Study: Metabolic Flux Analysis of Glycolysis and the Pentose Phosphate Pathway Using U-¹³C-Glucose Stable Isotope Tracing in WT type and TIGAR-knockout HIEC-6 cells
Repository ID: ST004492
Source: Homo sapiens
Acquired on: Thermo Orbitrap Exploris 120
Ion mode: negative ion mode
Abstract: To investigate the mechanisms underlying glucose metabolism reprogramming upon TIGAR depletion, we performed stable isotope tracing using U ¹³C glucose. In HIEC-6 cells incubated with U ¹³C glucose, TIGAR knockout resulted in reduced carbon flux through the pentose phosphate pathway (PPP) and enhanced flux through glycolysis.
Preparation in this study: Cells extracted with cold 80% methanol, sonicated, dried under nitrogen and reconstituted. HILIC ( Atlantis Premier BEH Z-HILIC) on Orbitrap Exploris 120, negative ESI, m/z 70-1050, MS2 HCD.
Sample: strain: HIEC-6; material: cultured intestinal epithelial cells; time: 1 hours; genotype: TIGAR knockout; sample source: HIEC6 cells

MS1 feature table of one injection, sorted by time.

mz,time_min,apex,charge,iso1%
130.0874,5.04,2.2e5,-,-
542.0609,5.04,2.0e5,-,-
296.0517,5.05,1.2e6,1,9
299.0262,5.05,1.1e6,1,5
152.9959,5.05,8.8e5,-,-
185.0568,5.05,5.6e5,1,11
114.0561,5.05,4.5e5,1,9
533.0895,5.05,4.0e5,1,13
330.9873,5.05,3.6e5,-,-
556.1648,5.05,3.0e5,1,22
158.0459,5.05,2.9e5,-,-
688.1246,5.05,2.9e5,1,29
378.0547,5.05,2.8e5,1,12
99.9257,5.05,2.8e5,-,-
460.0578,5.05,2.7e5,1,16
277.9527,5.05,2.6e5,-,-
311.9794,5.05,2.6e5,-,-
615.0923,5.05,2.5e5,1,24
329.9895,5.05,2.2e5,-,-
351.9713,5.05,2.1e5,-,-
167.0462,5.05,2.0e5,-,-
215.0457,5.05,1.9e5,-,-
353.9665,5.05,1.9e5,-,-
759.2440,5.05,7.0e5,1,29
314.9733,5.05,5.2e5,1,26
78.9590,5.05,5.1e5,-,-
272.0074,5.05,2.9e5,-,-
521.9987,5.05,1.9e5,-,-
114.9341,5.05,5.9e5,-,-
137.8919,5.05,2.8e5,-,-
117.9287,5.06,1.3e6,-,-
191.9839,5.06,7.4e5,-,-
284.9196,5.06,3.3e5,-,-
168.9894,5.06,4.7e5,-,-
118.9269,5.07,4.8e5,-,-
136.8917,5.07,1.6e6,-,-
117.9287,5.07,1.5e6,-,-
236.9528,5.07,1.0e6,-,-
176.8953,5.07,7.3e5,-,-
114.9341,5.07,7.1e5,-,-
114.9493,5.07,2.8e5,-,-
118.9269,5.09,4.1e5,-,-
211.9292,5.11,2.4e5,-,-
481.9828,5.12,4.8e5,-,-
168.9894,5.13,4.0e5,-,-
480.9850,5.13,3.2e5,-,-
132.9002,5.14,3.1e5,-,-
191.9838,5.14,6.6e5,-,-
130.0874,5.15,2.0e5,-,-
191.9839,5.16,6.8e5,-,-
283.0286,5.16,1.9e5,-,-
117.9287,5.17,1.4e6,-,-
192.9114,5.18,7.3e5,-,-
117.9287,5.19,1.4e6,-,-
346.0557,5.19,5.6e5,1,12
114.9493,5.19,3.1e5,-,-
238.9128,5.20,3.5e5,-,-
406.0018,5.20,1.6e6,1,12
383.9782,5.20,4.6e5,-,-
657.1250,5.20,3.5e5,1,22
679.1066,5.20,2.7e5,1,23
384.9770,5.20,2.3e5,-,-
272.0888,5.21,1.1e6,1,11
361.9962,5.21,1.1e6,1,9
325.9909,5.21,1.1e6,1,4
362.9939,5.21,1.0e6,1,8
350.0403,5.21,8.1e5,1,11
288.0660,5.21,5.6e5,1,13
635.1424,5.21,4.5e5,1,23
432.0435,5.21,4.2e5,1,11
168.9893,5.21,4.2e5,-,-
254.0783,5.21,3.3e5,1,13
465.9812,5.21,2.4e5,-,-
307.0744,5.21,2.3e5,-,-
514.0464,5.21,2.3e5,1,21
385.9735,5.21,2.2e5,-,-
232.9536,5.21,2.0e5,-,-
691.0622,5.21,1.9e5,-,-
692.0602,5.21,1.9e5,1,57
161.0455,5.21,9.9e5,1,7
78.9590,5.21,5.4e5,-,-
192.9118,5.22,6.5e5,-,-
316.8901,5.22,3.1e5,-,-
260.9708,5.22,3.7e5,-,-
99.0451,5.22,3.0e5,1,10
466.9787,5.22,2.1e5,-,-
114.9341,5.23,6.7e5,-,-
664.1176,5.23,6.2e5,1,27
116.9725,5.23,3.5e5,-,-
117.9287,5.24,1.4e6,-,-
203.0231,5.24,2.8e5,-,-
177.9031,5.24,2.6e5,-,-
168.9894,5.24,4.3e5,-,-
118.9269,5.25,3.8e5,-,-
191.9839,5.25,6.8e5,-,-
203.0230,5.26,2.8e5,-,-
236.9712,5.26,1.5e6,-,-
117.9287,5.27,1.4e6,-,-
318.0765,5.28,5.1e5,-,-
644.0392,5.28,3.1e5,1,18
191.9839,5.28,6.6e5,-,-
744.1057,5.28,2.8e5,1,39
719.0194,5.28,2.0e5,1,37
562.0358,5.29,6.7e5,1,18
684.0840,5.29,5.3e5,1,28
667.1187,5.29,2.5e5,1,17
545.0706,5.29,5.9e5,-,-
99.9257,5.30,7.3e5,-,-
135.8948,5.30,7.0e5,-,-
184.9705,5.30,6.0e5,-,-
250.0309,5.30,4.0e5,-,-
134.0473,5.30,3.0e5,-,-
78.9590,5.30,2.3e5,-,-
238.9401,5.30,2.3e5,-,-
316.0243,5.30,1.9e5,-,-
168.0278,5.31,1.9e6,-,-
98.0247,5.31,1.0e6,-,-
831.1378,5.31,7.4e5,1,29
853.1189,5.31,4.3e5,1,27
809.1551,5.31,2.7e5,-,-
229.9667,5.31,2.6e5,-,-
418.0017,5.31,2.2e5,-,-
865.0746,5.31,1.9e5,-,-
231.0986,5.31,1.6e6,1,8
149.0558,5.31,8.6e5,-,-
406.0017,5.31,5.8e5,-,-
186.9775,5.31,4.8e5,-,-
114.9493,5.31,4.2e5,-,-
325.9909,5.31,3.1e5,-,-
133.0143,5.31,2.7e5,-,-
543.0402,5.31,1.8e5,-,-
246.9713,5.32,1.8e6,-,-
261.9867,5.32,1.2e6,1,11
116.9209,5.32,4.9e5,-,-
244.9740,5.32,4.2e5,-,-
159.9392,5.32,3.6e5,-,-
562.0179,5.32,3.6e5,-,-
196.8949,5.32,2.8e5,-,-
866.0731,5.32,2.6e5,-,-
574.9716,5.32,2.2e5,-,-
308.0723,5.32,2.0e5,-,-
766.9872,5.32,2.0e5,-,-
243.9764,5.32,1.5e6,1,9
138.9493,5.32,7.1e5,-,-
137.9652,5.32,5.9e5,-,-
528.0799,5.32,5.4e5,1,17
209.9500,5.32,4.9e5,-,-
151.0627,5.32,4.2e5,-,-
198.9578,5.32,4.1e5,-,-
323.9485,5.32,3.9e5,1,24
308.0987,5.32,3.9e5,-,-
225.9661,5.32,3.5e5,-,-
156.9598,5.32,3.1e5,-,-
732.0517,5.32,2.6e5,1,48
137.9865,5.32,2.4e5,-,-
302.0518,5.32,2.2e5,-,-
199.9866,5.32,2.2e5,-,-
404.5588,5.32,2.2e5,-,-
506.0854,5.32,2.2e5,1,47
353.0207,5.32,2.0e5,-,-
376.1013,5.32,1.9e5,-,-
215.9606,5.33,1.9e6,1,6
98.9392,5.33,1.8e6,-,-
359.0448,5.33,1.6e6,1,15
84.9387,5.33,1.6e6,-,-
98.0247,5.33,1.5e6,-,-
166.9603,5.33,1.5e6,1,10
371.0006,5.33,1.4e6,-,-
262.9846,5.33,1.3e6,1,11
86.9543,5.33,1.2e6,-,-
201.0710,5.33,1.1e6,1,20
150.0593,5.33,1.1e6,-,-
102.9320,5.33,8.5e5,-,-
225.9813,5.33,7.4e5,-,-
541.0333,5.33,7.4e5,1,35
228.9607,5.33,6.5e5,-,-
193.0264,5.33,6.3e5,-,-
140.9811,5.33,5.3e5,-,-
121.9704,5.33,4.6e5,-,-
195.0510,5.33,4.4e5,-,-
103.9494,5.33,4.2e5,-,-
372.9959,5.33,4.1e5,-,-
228.9446,5.33,3.8e5,-,-
403.5555,5.33,3.2e5,-,-
129.0194,5.33,3.1e5,-,-
542.0314,5.33,2.9e5,-,-
550.0618,5.33,2.8e5,-,-
154.9680,5.33,2.8e5,-,-
553.9869,5.33,2.7e5,-,-
216.9607,5.33,2.7e5,-,-
187.9841,5.33,2.5e5,-,-
305.9380,5.33,2.5e5,-,-
117.9191,5.33,2.4e5,-,-
575.9692,5.33,2.3e5,-,-
142.9442,5.33,2.3e5,-,-
199.9657,5.33,2.3e5,-,-
331.0550,5.33,2.2e5,-,-
156.9447,5.33,2.2e5,-,-
194.0298,5.33,2.0e5,-,-
188.0021,5.33,2.0e5,-,-
